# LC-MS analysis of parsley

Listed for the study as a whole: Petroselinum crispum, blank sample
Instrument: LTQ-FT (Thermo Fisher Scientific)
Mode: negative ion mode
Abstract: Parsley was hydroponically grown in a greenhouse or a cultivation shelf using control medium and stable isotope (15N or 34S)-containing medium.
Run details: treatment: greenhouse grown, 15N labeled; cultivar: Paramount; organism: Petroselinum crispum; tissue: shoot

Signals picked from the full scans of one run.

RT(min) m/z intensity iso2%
9.65 472.9252 1.8e4 -
9.65 581.6096 1.7e4 -
9.69 746.8557 3.0e4 29
9.69 519.8959 2.8e4 -
9.69 586.9058 2.2e4 -
9.69 504.9154 2.0e4 -
9.69 526.2401 1.7e4 -
9.73 630.8778 8.3e4 44
9.73 602.8832 5.5e4 54
9.73 744.8583 3.6e4 -
9.73 745.8593 2.9e4 -
9.77 614.9005 3.2e4 -
9.77 615.9013 2.3e4 -
9.77 158.9784 2.2e4 -
9.77 616.8975 1.9e4 -
9.77 989.7981 1.8e4 -
9.77 526.2264 1.8e4 -
9.77 716.8636 1.8e4 -
9.77 581.6196 1.7e4 -
9.81 503.9183 3.3e4 -
9.81 520.8928 1.9e4 -
9.81 488.9028 1.8e4 -
9.84 403.9178 6.9e4 14
9.84 732.8405 2.2e4 -
9.84 763.8336 1.9e4 -
9.84 818.8255 1.8e4 -
9.88 876.8151 3.0e4 -
9.88 875.8169 2.6e4 -
9.88 874.8163 2.4e4 -
9.88 1120.7554 1.8e4 67
9.90 760.8355 6.8e4 57
9.90 890.7935 3.0e4 -
9.90 289.9377 2.6e4 -
9.90 892.7918 2.3e4 -
9.90 990.7969 2.0e4 -
9.93 404.9148 8.7e4 8
9.93 650.0734 2.0e4 -
9.93 526.2524 2.0e4 -
9.96 776.8129 8.6e4 40
9.96 304.9144 8.1e4 -
9.96 273.9626 1.8e4 -
10.00 618.8606 9.1e4 35
10.00 648.8522 3.7e4 -
10.00 634.8384 3.6e4 -
10.00 891.7945 3.1e4 -
10.00 1006.7735 2.5e4 -
10.00 906.7716 2.5e4 53
10.00 564.8305 2.4e4 -
10.00 1005.7751 2.2e4 -
10.00 504.8805 1.9e4 -
10.00 1004.7748 1.7e4 -
10.00 526.2637 1.7e4 -
10.00 748.8187 1.7e4 -
10.03 662.8327 8.8e4 25
10.03 792.7909 4.6e4 32
10.03 678.8106 4.3e4 15
10.03 434.8725 3.9e4 -
10.03 419.8950 1.7e4 -
10.06 808.7689 1.7e4 -
10.73 784.6764 6.1e4 58
10.73 616.7541 5.8e4 40
10.73 532.7930 5.2e4 -
10.73 702.7133 2.7e4 -
10.73 364.8700 2.2e4 -
10.73 534.7910 1.8e4 -
10.77 888.6073 4.0e4 -
10.77 793.6627 2.9e4 -
10.77 834.6444 2.5e4 -
10.77 709.7012 2.4e4 -
10.77 878.6230 2.2e4 -
10.77 750.6831 2.2e4 -
10.77 708.7019 2.1e4 -
10.77 552.7632 2.1e4 -
10.77 1120.5224 2.0e4 110
10.77 1004.5652 2.0e4 -
10.81 1138.4950 7.2e4 39
10.81 868.6380 6.7e4 55
10.81 759.6690 6.7e4 16
10.81 700.7150 6.1e4 -
10.81 1136.4959 5.8e4 -
10.81 927.5920 5.7e4 -
10.81 972.5696 5.3e4 -
10.81 843.6306 5.3e4 36
10.81 952.5996 5.1e4 68
10.81 758.6697 5.0e4 -
10.81 675.7077 4.8e4 22
10.81 804.6462 4.7e4 -
10.81 1056.5322 4.2e4 16
10.81 1011.5531 4.0e4 38
10.81 674.7084 4.0e4 -
10.81 1222.4566 3.9e4 54
10.81 842.6313 3.7e4 -
10.81 298.8808 3.5e4 -
10.81 1036.5604 3.4e4 95
10.81 1095.5140 3.3e4 48
10.81 720.6848 3.3e4 -
10.81 448.8315 3.2e4 -
10.81 212.9213 3.1e4 -
10.81 1306.4176 3.1e4 46
10.81 961.5847 2.9e4 -
10.81 636.7241 2.9e4 -
10.81 926.5935 2.8e4 -
10.81 792.6633 2.8e4 -
10.81 971.5724 2.7e4 -
10.81 887.6110 2.6e4 -
10.81 835.6432 2.5e4 -
10.81 1179.4754 2.4e4 54
10.81 1221.4594 2.4e4 -
10.81 919.6049 2.3e4 -
10.81 803.6505 2.3e4 -
10.81 1304.4199 2.1e4 -
10.81 667.7207 2.1e4 -
10.81 1045.5466 2.0e4 -
10.81 876.6241 2.0e4 -
10.81 1010.5544 1.8e4 -
10.81 1003.5673 1.8e4 -
10.81 1390.3798 1.8e4 -
10.81 1087.5285 1.7e4 -
10.85 690.6786 2.0e4 -
10.89 724.6425 7.5e4 -
10.89 890.5674 7.3e4 -
10.89 892.5652 6.4e4 -
10.89 976.5268 6.0e4 -
10.89 974.5281 5.6e4 -
10.89 581.6248 2.9e4 -
10.89 1381.3133 1.8e4 -
10.89 538.7490 1.8e4 -
10.89 1105.0644 1.7e4 -
10.93 896.5233 6.0e4 -
10.93 730.5986 5.8e4 -
10.93 986.4422 4.3e4 -
10.93 526.2337 2.8e4 -
10.93 650.0522 2.7e4 -
10.93 1072.4020 2.5e4 -
10.93 613.9374 2.5e4 -
10.93 392.7567 2.2e4 -
10.93 480.4777 2.2e4 -
10.93 813.5615 2.1e4 -
10.93 1070.4034 2.1e4 -
10.93 1156.3637 2.0e4 -
10.93 552.5478 1.9e4 -
10.93 771.5805 1.9e4 -
10.93 855.5427 1.9e4 -
10.93 906.4742 1.8e4 -
10.97 902.4799 3.9e4 -
10.97 988.4398 3.8e4 -
10.97 581.6395 2.5e4 -
10.97 1076.3597 1.9e4 -
10.97 742.5118 1.8e4 -
10.97 1162.3189 1.7e4 -
11.01 490.7240 8.2e4 -
11.01 542.6859 7.3e4 -
11.01 574.6854 7.3e4 -
11.01 626.6470 7.2e4 -
11.01 734.5572 6.7e4 53
11.01 316.8451 6.6e4 -
11.01 438.7622 6.5e4 -
11.01 696.6015 6.4e4 -
11.01 400.8062 6.1e4 -
11.01 716.5643 5.9e4 -
11.01 818.5186 5.4e4 83
11.01 612.6413 5.0e4 -
11.01 664.6029 4.8e4 -
11.01 824.4755 4.7e4 -
11.01 354.8007 4.7e4 -
11.01 452.7681 3.7e4 -
11.01 406.7627 3.5e4 -
11.01 830.4313 3.5e4 -
11.01 826.4722 3.4e4 -
11.01 678.6087 3.4e4 -
11.01 698.5994 3.3e4 -
11.01 232.8838 3.0e4 -
11.01 908.4366 3.0e4 -
11.01 786.5192 2.9e4 -
11.01 910.4345 2.9e4 -
11.01 718.5617 2.8e4 -
11.01 628.6447 2.7e4 -
11.01 994.3963 2.6e4 -
11.01 658.6462 2.6e4 -
11.01 702.5582 2.6e4 -
11.01 614.6390 2.5e4 -
11.01 748.5632 2.4e4 -
11.01 576.6831 2.4e4 -
11.01 308.7953 2.3e4 -
11.01 992.3980 2.3e4 -
11.01 710.6079 2.0e4 -
11.01 666.6001 2.0e4 -
11.01 788.5167 2.0e4 -
11.01 740.5128 1.9e4 -
11.01 524.7219 1.9e4 -
11.01 800.5253 1.9e4 -
11.01 566.6356 1.8e4 -
11.01 440.7605 1.8e4 -
11.01 444.7186 1.8e4 -
11.01 690.5981 1.7e4 -
11.01 1168.2753 1.7e4 -
11.01 838.4811 1.7e4 -
11.05 560.6792 9.7e4 -
11.05 264.8831 6.0e4 -
11.05 522.7235 5.8e4 -
